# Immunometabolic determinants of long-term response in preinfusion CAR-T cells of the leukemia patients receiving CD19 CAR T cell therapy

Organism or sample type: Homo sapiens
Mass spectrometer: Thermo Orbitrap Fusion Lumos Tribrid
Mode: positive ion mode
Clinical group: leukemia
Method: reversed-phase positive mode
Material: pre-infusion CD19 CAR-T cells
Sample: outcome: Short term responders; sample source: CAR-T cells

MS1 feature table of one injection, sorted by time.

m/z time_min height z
189.114 10.12 7.8e5 -
245.151 10.12 7.7e5 -
181.145 10.12 7.5e5 -
165.077 10.12 7.2e5 -
125.071 10.12 7.2e5 -
148.087 10.12 7.0e5 -
209.103 10.12 6.9e5 -
243.135 10.12 6.8e5 -
131.081 10.12 6.8e5 -
166.097 10.12 6.5e5 -
220.156 10.12 6.4e5 -
206.104 10.12 6.3e5 -
138.066 10.12 6.3e5 -
208.156 10.12 6.3e5 -
193.145 10.12 6.3e5 -
152.082 10.12 6.1e5 -
258.146 10.12 6.0e5 -
216.124 10.12 6.0e5 -
215.104 10.12 6.0e5 -
220.119 10.12 6.0e5 -
256.131 10.12 6.0e5 -
197.103 10.12 6.0e5 -
154.134 10.12 5.8e5 -
132.138 10.12 5.8e5 -
203.220 10.12 5.5e5 -
207.124 10.12 5.1e5 -
183.088 10.12 5.0e5 -
141.102 10.12 4.9e5 -
144.077 10.12 4.9e5 -
158.092 10.12 4.8e5 -
162.102 10.12 4.6e5 -
123.092 10.12 4.5e5 -
230.140 10.12 4.3e5 -
270.146 10.12 4.3e5 -
236.114 10.12 4.0e5 -
257.151 10.12 3.8e5 -
187.098 10.12 3.8e5 -
155.081 10.12 3.7e5 -
129.066 10.12 3.7e5 -
232.156 10.12 3.6e5 -
272.162 10.12 3.6e5 -
354.337 10.12 3.5e5 1
218.104 10.12 3.4e5 -
241.120 10.12 3.2e5 -
108.056 10.12 3.1e5 -
193.122 10.12 3.0e5 -
174.077 10.12 2.9e5 -
173.082 10.12 2.9e5 -
232.119 10.12 2.9e5 -
191.093 10.12 2.8e5 -
227.104 10.12 2.7e5 -
255.135 10.12 2.5e5 -
168.077 10.12 2.3e5 -
244.155 10.12 2.3e5 -
142.061 10.12 2.3e5 -
228.124 10.12 2.3e5 -
313.274 10.12 2.2e5 -
133.076 10.12 2.1e5 -
117.066 10.12 1.9e5 -
146.071 10.12 1.9e5 -
200.201 10.12 1.6e5 -
145.097 10.12 1.5e5 -
385.347 10.16 1.9e5 -
630.619 10.16 1.5e5 -
628.500 10.17 2.8e5 -
929.741 10.17 2.0e5 -
439.324 10.17 1.9e5 -
672.526 10.17 1.8e5 -
1016.758 10.17 1.6e5 -
178.286 10.18 3.3e5 -
112.050 10.19 2.1e5 -
135.092 10.19 1.4e5 -
123.079 10.20 1.2e6 -
179.093 10.20 1.0e6 1
137.082 10.20 8.2e5 -
135.079 10.20 4.0e5 -
139.074 10.20 2.9e5 -
177.077 10.20 2.6e5 -
584.474 10.20 2.4e5 -
149.095 10.20 2.1e5 -
176.106 10.20 2.0e5 -
201.113 10.20 1.8e5 -
174.090 10.20 1.6e5 -
202.089 10.20 1.5e5 -
327.008 10.20 1.5e5 -
160.087 10.20 1.4e5 -
256.264 10.21 9.1e5 1
773.626 10.21 1.6e5 -
893.720 10.21 1.5e5 -
133.063 10.21 1.4e5 -
270.242 10.22 9.7e5 -
178.284 10.22 4.7e5 -
245.230 10.22 2.4e5 -
147.067 10.22 2.3e5 -
159.066 10.22 1.9e5 -
352.339 10.22 1.9e5 -
227.219 10.22 1.7e5 -
145.006 10.22 1.5e5 -
313.274 10.23 1.1e6 1
372.102 10.23 7.0e5 -
223.064 10.23 5.4e5 -
200.093 10.23 5.0e5 -
331.284 10.23 4.7e5 -
540.447 10.23 3.8e5 1
372.311 10.23 2.8e5 -
691.530 10.23 2.6e5 1
537.149 10.23 1.6e5 -
503.108 10.23 1.5e5 -
520.140 10.23 1.4e5 -
367.246 10.24 5.6e5 -
111.092 10.25 1.1e6 -
373.099 10.25 3.9e5 -
357.067 10.25 2.3e5 -
496.421 10.26 5.5e5 -
408.369 10.26 3.8e5 1
453.398 10.26 1.6e5 -
282.279 10.27 2.9e5 -
415.353 10.28 6.7e5 -
202.089 10.29 2.2e5 -
113.071 10.30 1.2e6 -
395.363 10.30 3.9e5 -
139.074 10.30 2.3e5 -
364.342 10.30 1.6e5 -
376.319 10.31 1.1e6 1
336.326 10.31 1.0e6 1
138.102 10.31 9.5e5 -
452.395 10.31 5.5e5 -
457.350 10.31 2.7e5 -
327.253 10.31 2.7e5 -
413.324 10.31 2.3e5 -
319.300 10.31 2.2e5 -
268.263 10.31 1.8e5 -
501.376 10.31 1.7e5 -
212.201 10.31 1.7e5 -
181.134 10.31 1.6e5 -
412.390 10.31 1.5e5 -
369.298 10.31 1.5e5 -
551.504 10.31 1.5e5 -
178.123 10.31 1.4e5 -
123.079 10.32 1.0e6 -
137.082 10.32 6.8e5 -
270.261 10.32 3.1e5 -
120.011 10.32 2.9e5 -
245.230 10.32 2.7e5 -
114.073 10.32 2.7e5 -
256.264 10.33 7.6e5 -
160.074 10.33 1.6e5 -
124.052 10.36 4.7e5 -
178.283 10.36 4.3e5 -
138.102 10.38 7.7e5 -
209.154 10.39 7.6e5 1
191.143 10.39 4.1e5 -
244.191 10.39 4.0e5 -
173.132 10.39 3.8e5 -
163.148 10.39 2.6e5 -
408.309 10.39 2.5e5 -
302.251 10.39 1.8e5 -
181.159 10.39 1.6e5 -
212.237 10.39 1.4e5 -
208.170 10.40 4.1e5 -
198.185 10.40 4.1e5 -
380.352 10.40 2.4e5 -
178.285 10.40 1.1e6 -
325.292 10.40 6.1e5 1
683.348 10.40 4.7e5 1
121.063 10.40 3.5e5 -
139.074 10.40 3.3e5 -
241.120 10.40 2.8e5 -
214.109 10.40 2.7e5 -
162.090 10.40 2.7e5 -
177.077 10.40 1.9e5 -
204.088 10.40 1.9e5 -
227.104 10.40 1.9e5 -
230.140 10.40 1.8e5 -
327.253 10.40 1.7e5 -
179.093 10.41 1.1e6 -
137.082 10.41 1.0e6 -
241.198 10.41 8.0e5 -
175.098 10.41 6.2e5 -
200.093 10.41 5.5e5 -
134.071 10.41 4.9e5 -
152.082 10.41 3.9e5 -
120.056 10.41 3.4e5 -
135.066 10.41 3.2e5 -
173.082 10.41 2.2e5 -
731.607 10.42 3.8e5 -
245.249 10.42 2.5e5 -
586.438 10.42 2.2e5 -
898.764 10.42 2.1e5 -
665.433 10.42 2.0e5 -
1038.772 10.42 1.9e5 -
931.795 10.42 1.8e5 -
776.576 10.42 1.7e5 -
591.498 10.42 1.6e5 -
883.771 10.42 1.5e5 -
151.087 10.42 1.5e5 -
836.612 10.42 1.5e5 -
853.726 10.42 1.4e5 -
141.078 10.43 1.8e5 -
244.191 10.47 6.7e5 -
579.533 10.47 1.6e5 -
459.303 10.47 1.5e5 -
271.246 10.48 1.8e5 -
455.335 10.48 1.8e5 -
593.514 10.48 1.6e5 -
162.090 10.48 1.4e5 -
746.569 10.48 1.4e5 -
150.103 10.49 1.2e6 -
177.114 10.49 8.6e5 -
204.124 10.49 6.5e5 -
206.140 10.49 6.3e5 -
178.286 10.49 5.5e5 -
179.129 10.49 5.5e5 -
231.135 10.49 5.0e5 -
243.135 10.49 4.9e5 -
325.189 10.49 4.7e5 -
189.114 10.49 4.6e5 -
188.093 10.49 4.5e5 -
216.124 10.49 4.3e5 -
219.135 10.49 4.2e5 -
229.120 10.49 4.1e5 -
170.092 10.49 4.1e5 -
164.118 10.49 4.0e5 -
194.140 10.49 3.9e5 -
245.151 10.49 3.6e5 -
209.103 10.49 2.8e5 -
220.156 10.49 2.8e5 -
258.146 10.49 2.8e5 -
257.151 10.49 2.7e5 -
205.120 10.49 2.5e5 -
174.077 10.49 2.5e5 -
193.128 10.49 2.4e5 -
242.115 10.49 2.2e5 -
215.104 10.49 2.2e5 -
219.099 10.49 2.0e5 -
207.124 10.49 1.8e5 -
247.167 10.49 1.8e5 -
247.130 10.49 1.8e5 -
245.115 10.49 1.7e5 -
244.131 10.49 1.7e5 -
232.119 10.49 1.7e5 -
166.134 10.49 1.6e5 -
201.113 10.49 1.6e5 -
260.162 10.49 1.5e5 -
236.114 10.49 1.5e5 -
268.131 10.49 1.4e5 -
164.082 10.49 1.4e5 -
932.796 10.49 1.4e5 -
882.763 10.51 1.8e5 -
123.079 10.51 1.2e6 -
179.093 10.51 7.1e5 -
125.084 10.51 2.1e5 -
268.263 10.51 1.5e5 -
165.077 10.52 4.5e5 -
137.071 10.52 1.7e5 -
779.231 10.53 7.2e5 1
654.332 10.53 5.1e5 -
181.109 10.53 3.9e5 -
203.104 10.53 3.7e5 -
156.077 10.53 3.4e5 -
162.102 10.53 3.3e5 -
166.109 10.53 3.0e5 -
203.129 10.53 2.0e5 -
160.087 10.53 1.8e5 -
234.135 10.53 1.5e5 -
637.306 10.54 4.2e5 1
710.394 10.54 1.4e5 -
178.109 10.55 1.1e6 -
176.093 10.55 1.0e6 -
128.118 10.55 9.2e5 -
139.086 10.55 8.1e5 -
167.129 10.55 7.0e5 -
169.108 10.55 6.3e5 -
114.102 10.55 5.9e5 -
218.140 10.55 5.2e5 -
155.129 10.55 5.2e5 -
180.124 10.55 4.2e5 -
152.118 10.55 3.9e5 -
195.088 10.55 3.6e5 -
191.129 10.55 3.6e5 -
193.108 10.55 3.2e5 -
167.118 10.55 3.0e5 -
184.108 10.55 2.9e5 -
123.066 10.55 2.8e5 -
220.119 10.55 2.6e5 -
156.113 10.55 2.4e5 -
168.113 10.55 2.4e5 -
169.145 10.55 2.3e5 -
272.162 10.55 2.2e5 -
284.162 10.55 2.1e5 -
222.135 10.55 1.9e5 -
155.093 10.55 1.9e5 -
249.146 10.55 1.9e5 -
183.124 10.55 1.8e5 -
208.156 10.55 1.8e5 -
290.160 10.55 1.7e5 -
233.115 10.55 1.7e5 -
244.155 10.55 1.6e5 -
193.145 10.55 1.6e5 -
311.173 10.55 1.5e5 -
205.145 10.55 1.5e5 -
158.092 10.55 1.5e5 -
246.146 10.55 1.4e5 -
221.151 10.55 1.4e5 -
124.052 10.56 4.6e5 -
415.353 10.56 3.3e5 -
811.604 10.56 3.1e5 -
1226.807 10.56 1.8e5 1
801.583 10.56 1.8e5 -
825.583 10.56 1.6e5 -
772.549 10.56 1.4e5 -
832.582 10.56 1.4e5 -
915.762 10.57 4.8e5 -
885.752 10.57 4.7e5 1
812.615 10.57 3.6e5 -
809.588 10.57 3.4e5 -
754.536 10.57 1.9e5 -
895.734 10.57 1.6e5 -
227.219 10.58 2.4e5 -
120.011 10.58 2.3e5 -
579.533 10.58 1.7e5 -
955.756 10.58 1.6e5 -
820.548 10.58 1.5e5 -
179.107 10.60 1.4e5 -
338.342 10.62 5.7e5 -
178.284 10.62 5.1e5 -
415.342 10.62 3.1e5 -
191.093 10.62 1.7e5 -
132.056 10.62 1.7e5 -
159.066 10.62 1.6e5 -
341.305 10.62 1.6e5 -
178.286 10.68 4.8e5 -
467.355 10.68 2.1e5 -
780.388 10.68 1.7e5 1
706.370 10.68 1.5e5 -
679.449 10.69 1.6e5 -
415.354 10.70 1.5e5 -
227.176 10.71 1.6e5 -
966.630 10.73 1.7e5 -
113.071 10.74 1.2e6 -
200.093 10.74 6.4e5 -
268.239 10.74 2.8e5 -
160.087 10.75 1.6e5 -
735.573 10.76 5.5e5 -
994.244 10.76 4.9e5 -
459.302 10.76 1.7e5 -
993.236 10.76 1.6e5 -
178.283 10.77 3.9e5 -
341.305 10.77 1.9e5 -
270.252 10.81 1.8e5 -
123.075 10.81 1.5e5 -
123.079 10.83 9.3e5 -
178.283 10.83 5.3e5 -
124.052 10.83 4.4e5 -
664.353 10.83 1.9e5 -
694.400 10.84 1.1e6 1
638.337 10.84 7.8e5 1
565.248 10.84 1.9e5 -
124.091 10.84 1.7e5 -
130.159 10.84 1.2e6 -
445.120 10.84 6.4e5 1
223.064 10.84 4.3e5 -
429.089 10.84 3.7e5 1
248.059 10.84 3.5e5 -
679.364 10.84 2.4e5 -
366.373 10.84 2.2e5 -
643.292 10.84 1.8e5 -
632.634 10.84 1.5e5 -
281.051 10.84 1.4e5 -
144.982 10.86 6.5e5 -
146.980 10.86 3.2e5 -
924.270 10.87 8.2e5 1
1017.260 10.87 1.4e5 -
111.092 10.88 1.2e6 -
950.635 10.89 4.0e5 1
202.088 10.89 1.5e5 -
679.449 10.90 1.4e5 -
508.582 10.91 2.4e5 -
747.593 10.91 1.8e5 -
341.305 10.92 4.6e5 1
359.316 10.92 2.6e5 -
395.277 10.93 3.8e5 -
416.353 10.94 5.3e5 -
140.082 10.95 1.1e6 -
685.436 10.95 8.8e5 1
885.752 10.95 6.8e5 1
871.737 10.95 4.5e5 -
551.329 10.95 3.8e5 -
879.742 10.95 3.8e5 -
897.751 10.95 3.4e5 -
720.512 10.95 3.3e5 -
881.756 10.95 3.2e5 -
913.747 10.95 3.1e5 1
1081.794 10.95 2.5e5 -
495.266 10.95 2.4e5 -
973.235 10.95 2.4e5 -
895.734 10.95 2.2e5 -
769.674 10.95 2.2e5 -
1074.303 10.95 2.1e5 -
926.695 10.95 2.0e5 -
